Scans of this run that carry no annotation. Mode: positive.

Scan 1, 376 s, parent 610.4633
Mass, INTENSITY
592.164, 100
497.056, 82
294.998, 55
582.210, 46
267.069, 30
499.080, 28
477.052, 26
584.190, 23
594.172, 20
469.034, 19
583.215, 17
593.127, 17
456.147, 13
527.177, 12

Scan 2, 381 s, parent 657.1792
Mass, INTENSITY
543.116, 100
225.025, 58
545.099, 42
544.072, 27
527.097, 19
625.219, 19
295.028, 19
638.258, 19
267.061, 17
494.057, 14
626.182, 10
495.953, 9
414.017, 9
297.057, 9

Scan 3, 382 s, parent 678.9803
Mass, INTENSITY
648.242, 100
414.995, 95
429.027, 93
499.039, 92
372.990, 75
576.095, 73
486.131, 55
402.015, 51
649.195, 42
619.127, 41
458.034, 36
500.049, 35
650.259, 33
618.184, 30

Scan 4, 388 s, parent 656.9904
Mass, INTENSITY
543.137, 100
225.018, 55
544.109, 41
294.981, 34
267.067, 25
493.996, 25
545.107, 22
625.141, 22
638.248, 12
481.089, 11
413.979, 10
408.004, 9
496.072, 8
525.081, 8

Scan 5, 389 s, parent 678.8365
Mass, INTENSITY
415.007, 100
499.139, 78
429.025, 73
648.149, 55
372.979, 50
486.090, 47
576.193, 41
401.980, 40
500.099, 40
373.873, 35
415.989, 35
458.030, 33
505.031, 29
649.148, 28

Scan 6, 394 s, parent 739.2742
Mass, INTENSITY
656.251, 100
608.202, 43
657.232, 41
658.214, 9
721.338, 8
590.205, 4

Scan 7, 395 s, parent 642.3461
Mass, INTENSITY
610.221, 100
608.238, 90
609.240, 56
611.188, 30
592.221, 20
527.080, 11
294.999, 10
529.164, 9
593.227, 8
614.235, 6
313.975, 6
425.009, 6
296.980, 5
420.013, 4

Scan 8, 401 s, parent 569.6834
Mass, INTENSITY
509.156, 100
510.101, 34
353.038, 18
511.142, 7
509.377, 6

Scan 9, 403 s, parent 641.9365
Mass, INTENSITY
608.288, 100
610.215, 53
609.224, 40
529.155, 22
614.281, 14
295.063, 12
592.257, 11
527.101, 9
590.238, 7
624.243, 5
611.187, 5
612.223, 5
530.135, 5
593.206, 4

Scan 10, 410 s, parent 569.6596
Mass, INTENSITY
509.142, 100
510.128, 34
353.007, 13

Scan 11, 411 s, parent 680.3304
Mass, INTENSITY
486.079, 100
662.245, 84
650.225, 74
415.017, 47
501.128, 47
632.204, 44
648.287, 43
649.170, 35
458.101, 34
429.052, 32
487.073, 30
431.070, 29
373.035, 27
651.232, 23

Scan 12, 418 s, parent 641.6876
Mass, INTENSITY
608.213, 100
609.231, 36
527.138, 36
612.243, 27
529.173, 18
610.242, 15
528.109, 15
624.235, 14
614.278, 12
295.057, 11
482.136, 10
613.246, 9
622.246, 5
530.137, 5

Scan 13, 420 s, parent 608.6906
Mass, INTENSITY
580.192, 100
590.182, 60
591.180, 52
424.990, 50
305.078, 38
497.019, 30
564.247, 29
495.092, 25
581.154, 25
578.207, 25
267.048, 22
579.198, 22
592.138, 21
295.011, 19

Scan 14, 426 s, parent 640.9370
Mass, INTENSITY
527.103, 100
612.251, 64
528.118, 35
608.250, 21
613.256, 20
609.207, 17
295.034, 16
622.220, 15
294.078, 13
465.131, 11
480.088, 10
529.134, 9
623.198, 9
267.086, 8

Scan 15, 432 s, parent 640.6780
Mass, INTENSITY
527.115, 100
480.120, 89
612.231, 63
608.231, 58
528.101, 31
609.187, 30
613.208, 23
610.224, 23
436.072, 20
481.087, 20
622.230, 17
295.089, 16
497.091, 16
294.094, 16

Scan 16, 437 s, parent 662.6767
Mass, INTENSITY
631.223, 100
632.204, 72
633.216, 27
502.115, 13
559.172, 11
516.064, 8
588.147, 7
560.118, 6
630.235, 5
517.112, 5
487.088, 5
414.959, 5
499.129, 5
503.077, 4

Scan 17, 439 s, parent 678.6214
Mass, INTENSITY
596.213, 100
597.146, 30
598.205, 13
647.178, 5

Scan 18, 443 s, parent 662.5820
Mass, INTENSITY
631.176, 100
632.197, 91
633.252, 33
414.988, 27
486.075, 26
429.012, 21
515.123, 20
373.921, 18
372.959, 16
502.133, 16
431.060, 13
588.210, 10
634.150, 10
459.012, 9

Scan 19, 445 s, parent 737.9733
Mass, INTENSITY
429.068, 100
591.170, 64
430.091, 26
592.209, 22
656.202, 20
411.947, 16
410.945, 13
719.282, 10
703.369, 10
590.092, 9
313.031, 8
720.227, 8
329.038, 7
381.036, 7

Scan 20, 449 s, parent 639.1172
Mass, INTENSITY
621.167, 100
610.189, 84
555.091, 83
300.034, 77
525.097, 60
594.251, 52
344.951, 51
622.174, 39
423.975, 35
611.285, 29
608.222, 28
556.114, 28
268.038, 28
295.983, 27

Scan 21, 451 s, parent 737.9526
Mass, INTENSITY
429.037, 100
591.240, 63
592.211, 38
411.041, 27
430.048, 24
660.032, 18
638.238, 16
661.146, 16
656.230, 13
573.223, 12
393.012, 11
676.312, 10
412.040, 10
401.004, 9

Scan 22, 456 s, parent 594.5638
Mass, INTENSITY
481.075, 100
566.189, 91
493.083, 28
482.076, 28
567.227, 24
295.045, 20
576.213, 18
483.113, 12
267.029, 11
411.014, 10
494.134, 9
465.086, 8
577.162, 6
477.110, 5

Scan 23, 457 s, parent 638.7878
Mass, INTENSITY
594.258, 100
595.225, 45
621.245, 37
610.220, 22
300.015, 21
525.102, 21
608.206, 15
527.094, 14
555.032, 14
344.933, 13
607.178, 12
620.161, 12
509.099, 11
619.236, 10

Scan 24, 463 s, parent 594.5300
Mass, INTENSITY
481.082, 100
566.191, 67
408.947, 19
482.038, 18
576.265, 17
567.253, 16
294.936, 14
492.981, 13
312.086, 12
225.039, 12
466.405, 10
577.327, 10
493.157, 10
267.021, 10

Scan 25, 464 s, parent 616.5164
Mass, INTENSITY
588.231, 100
589.197, 58
419.946, 18
580.836, 16
476.054, 14
373.061, 11
429.960, 11
559.115, 11
584.929, 10
420.897, 9
585.119, 8
431.882, 8
504.022, 8
535.210, 8

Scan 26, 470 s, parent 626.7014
Mass, INTENSITY
595.212, 100
466.124, 94
594.285, 73
596.205, 44
608.270, 41
598.278, 29
513.111, 27
483.077, 23
467.134, 22
422.085, 14
551.225, 14
568.180, 13
296.070, 13
450.062, 13

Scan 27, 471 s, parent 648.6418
Mass, INTENSITY
588.168, 100
618.227, 78
589.156, 39
619.216, 34
516.168, 34
617.255, 33
559.165, 32
503.085, 20
502.071, 15
620.228, 15
531.125, 13
574.208, 12
460.090, 12
517.122, 12

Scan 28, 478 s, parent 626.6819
Mass, INTENSITY
466.126, 100
595.241, 97
594.245, 82
596.225, 51
608.259, 32
598.260, 29
467.092, 28
513.111, 28
483.080, 18
510.098, 15
568.228, 15
422.081, 13
296.041, 13
450.100, 13

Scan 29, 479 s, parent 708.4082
Mass, INTENSITY
626.267, 100
627.235, 53
624.282, 14
595.302, 10
594.278, 10
628.190, 8
625.270, 7
706.376, 6

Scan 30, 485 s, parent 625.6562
Mass, INTENSITY
464.120, 100
592.268, 60
593.207, 52
594.216, 29
465.091, 25
596.236, 19
481.091, 17
511.136, 16
294.045, 15
420.110, 14
295.061, 14
566.268, 11
595.204, 9
312.077, 9

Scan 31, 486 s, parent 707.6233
Mass, INTENSITY
624.290, 100
625.169, 48
626.199, 11
624.472, 10
592.315, 8
593.285, 7

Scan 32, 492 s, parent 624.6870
Mass, INTENSITY
464.096, 100
592.211, 51
593.221, 45
465.092, 31
594.220, 22
420.105, 22
294.015, 20
596.226, 19
511.066, 17
295.046, 17
481.096, 16
467.047, 10
565.158, 9
409.031, 9

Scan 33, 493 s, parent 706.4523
Mass, INTENSITY
624.266, 100
625.203, 53
592.217, 11
593.201, 9
626.242, 5

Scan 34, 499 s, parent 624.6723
Mass, INTENSITY
464.092, 100
592.224, 57
593.218, 48
465.083, 24
511.099, 20
294.092, 20
596.227, 19
295.063, 19
594.205, 18
481.107, 17
420.139, 13
566.203, 11
565.189, 10
597.214, 7

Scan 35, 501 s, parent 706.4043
Mass, INTENSITY
624.240, 100
625.195, 38
560.270, 14
592.203, 11
593.199, 9
561.284, 5

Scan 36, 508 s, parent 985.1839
Mass, INTENSITY
704.397, 100
705.354, 58
706.393, 29
560.286, 21
838.601, 20
839.556, 14
398.162, 10
561.345, 9
707.398, 9
840.665, 7
399.193, 5

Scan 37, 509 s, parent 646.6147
Mass, INTENSITY
616.229, 100
615.209, 100
486.062, 43
617.217, 31
544.113, 26
414.992, 22
429.031, 21
618.232, 18
502.058, 16
458.081, 13
372.958, 13
487.047, 13
558.188, 10
402.019, 9

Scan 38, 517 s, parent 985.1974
Mass, INTENSITY
704.375, 100
705.328, 44
690.306, 20
706.363, 19
839.595, 13
838.588, 12
398.159, 11
560.217, 6
688.254, 5
707.379, 5

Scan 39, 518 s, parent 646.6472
Mass, INTENSITY
615.233, 100
616.187, 99
486.083, 38
617.261, 32
618.294, 24
415.068, 23
544.117, 21
458.060, 16
502.057, 16
373.014, 15
429.072, 13
588.185, 12
545.123, 11
629.234, 11

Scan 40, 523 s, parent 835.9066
Mass, INTENSITY
558.228, 100
398.083, 57
380.112, 29
560.275, 26
528.115, 16
816.294, 16
366.073, 15
761.011, 14
817.503, 14
801.240, 13
556.210, 12
818.201, 12
804.313, 12
440.124, 12

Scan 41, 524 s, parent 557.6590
Mass, INTENSITY
539.201, 100
188.928, 77
540.275, 71
524.115, 54
503.185, 36
466.178, 35
521.055, 31
250.897, 30
279.115, 29
312.147, 28
212.209, 26
522.225, 26
473.147, 25
416.084, 24

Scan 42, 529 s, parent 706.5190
Mass, INTENSITY
624.240, 100
625.150, 31
560.225, 12
593.146, 10
592.132, 9
392.077, 8
398.123, 7
656.084, 7
561.202, 6
564.369, 6
594.115, 6
648.119, 5
465.178, 5
623.303, 4

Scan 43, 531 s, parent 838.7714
Mass, INTENSITY
558.256, 100
559.195, 39
560.222, 13
398.158, 13
821.481, 8
380.153, 8
528.167, 7
561.289, 7
426.144, 7
440.235, 6
820.447, 5

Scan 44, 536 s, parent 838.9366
Mass, INTENSITY
558.199, 100
559.202, 50
398.123, 25
560.130, 18
528.152, 17
380.106, 12
820.286, 10
821.295, 10
468.162, 8
529.177, 7
822.258, 7
439.977, 7
819.327, 7
526.920, 6

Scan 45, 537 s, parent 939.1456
Mass, INTENSITY
920.542, 100
921.517, 57
660.318, 22
596.204, 19
778.436, 19
922.648, 15
907.518, 15
906.516, 14
773.493, 14
612.285, 13
825.358, 12
877.523, 11
578.130, 11
879.560, 11

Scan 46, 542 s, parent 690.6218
Mass, INTENSITY
659.285, 100
660.253, 65
471.132, 33
530.133, 18
661.212, 17
502.161, 17
630.242, 15
472.114, 12
600.260, 12
429.036, 11
631.287, 10
475.109, 7
601.269, 5
662.223, 5

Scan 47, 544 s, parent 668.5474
Mass, INTENSITY
508.123, 100
636.262, 68
637.257, 55
638.256, 34
509.105, 28
464.168, 24
555.163, 19
525.124, 18
339.060, 17
640.288, 17
338.018, 12
610.213, 11
356.056, 9
294.005, 9

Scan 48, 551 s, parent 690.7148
Mass, INTENSITY
659.247, 100
660.253, 66
471.133, 30
661.260, 19
630.251, 15
429.042, 13
530.110, 13
600.257, 13
502.188, 12
472.122, 11
631.244, 9
475.110, 6
531.072, 6
372.925, 4

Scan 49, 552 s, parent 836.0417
Mass, INTENSITY
817.566, 100
556.394, 75
557.272, 66
818.609, 63
485.252, 57
781.515, 51
669.514, 49
800.546, 45
817.195, 40
782.607, 40
680.420, 37
799.584, 37
555.285, 36
693.423, 33

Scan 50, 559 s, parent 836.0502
Mass, INTENSITY
819.450, 100
805.426, 98
817.600, 93
559.094, 78
557.385, 75
541.240, 64
799.661, 63
800.610, 56
818.271, 51
818.699, 48
801.560, 45
803.387, 45
551.291, 42
558.135, 35

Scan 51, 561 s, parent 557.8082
Mass, INTENSITY
521.252, 100
539.295, 89
415.182, 24
437.105, 20
540.244, 19
469.306, 19
383.232, 15
451.147, 13
522.165, 12
210.986, 12
364.178, 12
443.240, 11
209.053, 11
473.992, 11

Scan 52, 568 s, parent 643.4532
Mass, INTENSITY
348.939, 100
350.978, 78
347.860, 51
349.912, 49
624.173, 46
402.664, 41
626.236, 38
402.925, 30
585.094, 24
329.996, 24
372.370, 23
600.115, 20
374.952, 19
403.236, 18

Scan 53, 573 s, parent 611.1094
Mass, INTENSITY
317.100, 100
567.388, 39
594.170, 36
595.198, 35
592.141, 30
318.089, 30
496.803, 30
365.433, 29
371.974, 25
334.928, 24
574.054, 24
307.022, 23
339.866, 23
388.241, 22

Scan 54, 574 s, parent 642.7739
Mass, INTENSITY
347.888, 100
485.710, 94
626.193, 94
329.976, 77
609.073, 73
404.053, 72
622.998, 71
587.017, 70
370.749, 70
362.992, 68
402.823, 66
609.226, 66
610.081, 63
316.803, 62

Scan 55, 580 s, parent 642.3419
Mass, INTENSITY
348.952, 100
349.996, 37
347.908, 26
377.113, 22
586.082, 20
402.743, 20
585.097, 18
625.239, 17
329.991, 16
583.063, 16
366.859, 15
367.455, 15
402.193, 15
403.063, 14

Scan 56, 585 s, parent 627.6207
Mass, INTENSITY
349.003, 100
608.404, 92
384.135, 78
335.043, 73
611.530, 45
368.090, 43
385.130, 40
332.948, 39
350.929, 37
378.834, 34
351.086, 34
331.933, 32
317.015, 31
357.180, 30

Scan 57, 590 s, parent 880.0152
Mass, INTENSITY
525.106, 100
861.509, 38
465.128, 36
527.155, 33
847.442, 31
819.447, 29
809.408, 28
805.482, 24
862.430, 21
541.158, 20
601.247, 20
719.346, 18
631.330, 17
835.441, 13

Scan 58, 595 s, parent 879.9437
Mass, INTENSITY
525.073, 100
465.108, 40
861.399, 27
585.161, 22
602.154, 22
526.121, 21
601.223, 20
862.521, 19
860.400, 18
797.712, 18
809.490, 17
806.541, 16
584.042, 16
835.539, 16

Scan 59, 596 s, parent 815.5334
Mass, INTENSITY
729.307, 100
551.109, 45
462.988, 33
689.329, 31
730.301, 30
552.107, 20
507.210, 16
374.955, 16
567.031, 16
568.108, 15
796.405, 15
690.293, 15
464.933, 13
733.175, 12

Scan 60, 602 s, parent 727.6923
Mass, INTENSITY
641.231, 100
642.245, 33
601.187, 27
462.958, 26
479.058, 20
374.995, 19
480.118, 17
710.327, 16
626.040, 12
623.178, 12
685.539, 11
711.055, 10
679.279, 10
333.022, 10

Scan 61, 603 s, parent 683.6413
Mass, INTENSITY
666.531, 100
597.306, 99
557.042, 60
641.174, 37
418.979, 33
598.184, 33
602.095, 25
647.271, 25
667.648, 24
329.991, 19
419.959, 18
600.137, 18
636.959, 16
371.053, 15

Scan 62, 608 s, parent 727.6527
Mass, INTENSITY
708.238, 100
709.334, 98
674.254, 67
610.990, 67
507.116, 60
463.005, 56
710.276, 53
625.225, 48
641.242, 46
694.992, 39
644.241, 39
498.022, 36
480.022, 36
566.272, 34

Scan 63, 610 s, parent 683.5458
Mass, INTENSITY
666.622, 100
597.250, 43
211.174, 38
404.931, 37
648.380, 36
630.452, 31
332.833, 30
557.024, 30
667.500, 28
463.025, 25
342.084, 25
665.649, 25
279.202, 22
543.053, 22

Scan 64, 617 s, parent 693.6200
Mass, INTENSITY
674.222, 100
674.758, 88
553.522, 74
593.173, 72
412.022, 72
526.043, 71
409.899, 69
377.774, 61
611.210, 60
620.022, 58
450.053, 56
533.241, 53
240.928, 46
326.053, 46

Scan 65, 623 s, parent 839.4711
Mass, INTENSITY
585.136, 100
559.079, 34
334.974, 27
586.141, 24
306.866, 12
561.052, 10
560.094, 9
558.049, 9
310.901, 8
587.128, 8
304.855, 6
583.208, 6
562.108, 4
335.963, 4

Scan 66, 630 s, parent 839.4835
Mass, INTENSITY
585.158, 100
561.066, 60
334.915, 58
336.031, 41
587.140, 33
336.983, 27
311.035, 26
560.208, 26
821.430, 21
586.167, 21
795.432, 19
710.026, 18
793.222, 17
529.123, 16

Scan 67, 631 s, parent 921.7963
Mass, INTENSITY
861.548, 100
862.524, 62
863.515, 19
705.382, 18
706.361, 8

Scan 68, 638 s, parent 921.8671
Mass, INTENSITY
861.560, 100
862.545, 51
863.532, 17
705.369, 12
894.496, 7
507.071, 5

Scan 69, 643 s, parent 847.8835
Mass, INTENSITY
569.217, 100
509.179, 89
570.176, 32
510.164, 26
787.472, 25
788.475, 12
352.992, 10
571.211, 5

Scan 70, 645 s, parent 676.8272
Mass, INTENSITY
396.103, 100
397.149, 21
398.023, 11
380.169, 9
657.184, 5
249.084, 5

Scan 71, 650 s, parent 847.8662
Mass, INTENSITY
509.128, 100
569.170, 68
787.444, 44
510.151, 37
788.460, 32
570.209, 25
352.999, 17
787.635, 11
789.432, 10
631.418, 7
632.418, 6
511.194, 6
567.007, 5

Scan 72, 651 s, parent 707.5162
Mass, INTENSITY
409.015, 100
688.338, 94
691.227, 88
428.023, 78
690.354, 74
689.389, 64
635.288, 61
561.282, 60
333.991, 57
689.996, 50
671.241, 47
355.045, 45
397.835, 45
560.235, 44

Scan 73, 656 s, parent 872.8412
Mass, INTENSITY
594.223, 100
477.121, 28
595.270, 28
593.177, 23
760.420, 22
408.996, 20
844.536, 19
855.492, 16
427.022, 16
576.206, 15
408.025, 13
759.479, 12
478.121, 12
789.385, 12

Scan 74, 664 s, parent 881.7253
Mass, INTENSITY
821.369, 100
585.140, 54
543.099, 51
822.342, 46
665.253, 24
541.084, 17
544.079, 17
586.206, 16
587.176, 16
545.134, 15
603.119, 13
823.332, 13
334.976, 13
819.412, 12

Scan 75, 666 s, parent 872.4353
Mass, INTENSITY
592.206, 100
593.156, 37
591.204, 31
594.181, 31
409.017, 28
576.250, 16
294.986, 15
477.106, 14
595.243, 11
267.038, 11
408.014, 10
844.473, 10
297.954, 10
548.303, 9

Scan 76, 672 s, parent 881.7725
Mass, INTENSITY
543.066, 100
585.150, 89
821.341, 87
822.329, 61
334.959, 34
545.110, 27
823.382, 25
586.243, 23
603.090, 22
587.117, 21
306.905, 20
386.904, 19
667.222, 18
348.921, 17

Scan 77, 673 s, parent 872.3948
Mass, INTENSITY
592.201, 100
594.199, 73
593.195, 43
409.028, 37
591.184, 31
295.046, 22
477.086, 20
269.990, 19
595.213, 18
759.389, 16
576.243, 15
408.062, 15
297.991, 13
548.236, 12

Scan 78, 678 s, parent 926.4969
Mass, INTENSITY
894.519, 100
895.511, 98
893.548, 93
896.525, 67
897.487, 17
807.481, 12
615.208, 10
617.227, 8
782.457, 5
616.215, 5
501.102, 5
843.409, 5
894.093, 4
808.401, 4

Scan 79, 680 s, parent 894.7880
Mass, INTENSITY
866.520, 100
867.517, 53
868.618, 42
753.366, 33
754.398, 28
615.349, 23
459.087, 22
698.308, 20
811.447, 19
613.328, 18
884.306, 18
617.318, 17
811.227, 17
875.408, 17

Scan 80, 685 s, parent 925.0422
Mass, INTENSITY
893.612, 100
894.503, 94
895.451, 40
615.233, 25
616.230, 11
896.519, 8

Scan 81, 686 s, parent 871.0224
Mass, INTENSITY
592.190, 100
591.209, 31
593.204, 31
295.047, 17
409.041, 15
548.273, 10
868.582, 10
687.346, 10
809.427, 9
297.982, 8
295.994, 8
408.064, 8
270.022, 7
757.371, 7

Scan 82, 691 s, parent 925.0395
Mass, INTENSITY
894.492, 100
893.537, 96
895.458, 41
481.094, 18
615.203, 18
896.530, 10
616.222, 7
825.490, 6
482.108, 4

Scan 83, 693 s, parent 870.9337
Mass, INTENSITY
592.189, 100
593.211, 45
809.451, 42
591.179, 28
759.401, 28
810.444, 28
594.298, 21
789.273, 20
554.220, 16
294.996, 15
408.041, 14
687.301, 14
788.512, 14
842.498, 13

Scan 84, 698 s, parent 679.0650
Mass, INTENSITY
677.427, 100
597.178, 39
598.139, 38
599.199, 17
461.991, 12
461.051, 11
597.761, 8
661.369, 4

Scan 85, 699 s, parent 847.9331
Mass, INTENSITY
569.238, 100
787.511, 75
509.176, 75
788.469, 33
570.192, 31
510.164, 21
789.463, 9
631.374, 8
353.037, 8
567.287, 6
511.154, 4

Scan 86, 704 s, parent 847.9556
Mass, INTENSITY
787.516, 100
509.159, 72
788.478, 47
569.231, 37
510.161, 22
631.326, 17
789.513, 16
570.182, 14
353.027, 10
632.343, 7
507.162, 5
511.126, 4

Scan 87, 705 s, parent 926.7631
Mass, INTENSITY
895.547, 100
896.534, 68
893.582, 67
894.597, 65
823.427, 25
897.524, 21
753.456, 21
824.433, 19
825.477, 14
754.434, 12
644.303, 10
892.638, 10
766.421, 8
852.612, 7

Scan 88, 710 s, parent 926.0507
Mass, INTENSITY
893.555, 100
894.525, 91
895.486, 45
823.458, 30
824.460, 18
896.500, 16
642.308, 15
892.700, 13
850.514, 8
643.237, 5
836.397, 5
751.401, 5
851.442, 5
644.292, 5

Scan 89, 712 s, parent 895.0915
Mass, INTENSITY
616.235, 100
617.243, 36
866.531, 24
867.495, 13
618.244, 9
642.313, 7
753.459, 6
588.259, 6
868.553, 4
613.489, 4

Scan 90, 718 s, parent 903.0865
Mass, INTENSITY
871.459, 100
872.484, 63
477.096, 50
873.511, 39
870.568, 34
624.244, 31
789.380, 19
788.497, 18
827.531, 15
408.061, 11
874.491, 11
464.132, 11
364.013, 11
478.189, 11

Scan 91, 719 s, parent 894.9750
Mass, INTENSITY
616.239, 100
617.174, 30
866.530, 17
867.534, 10
618.245, 10
642.290, 6
588.205, 5

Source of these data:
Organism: Fungi
Mass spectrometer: amaZon X
Preparation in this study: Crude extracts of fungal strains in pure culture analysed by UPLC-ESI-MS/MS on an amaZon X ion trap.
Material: crude extract of pure fungal culture
Setting: root endosphere isolate
Method: UPLC-ESI-MS/MS, amaZon X
Study: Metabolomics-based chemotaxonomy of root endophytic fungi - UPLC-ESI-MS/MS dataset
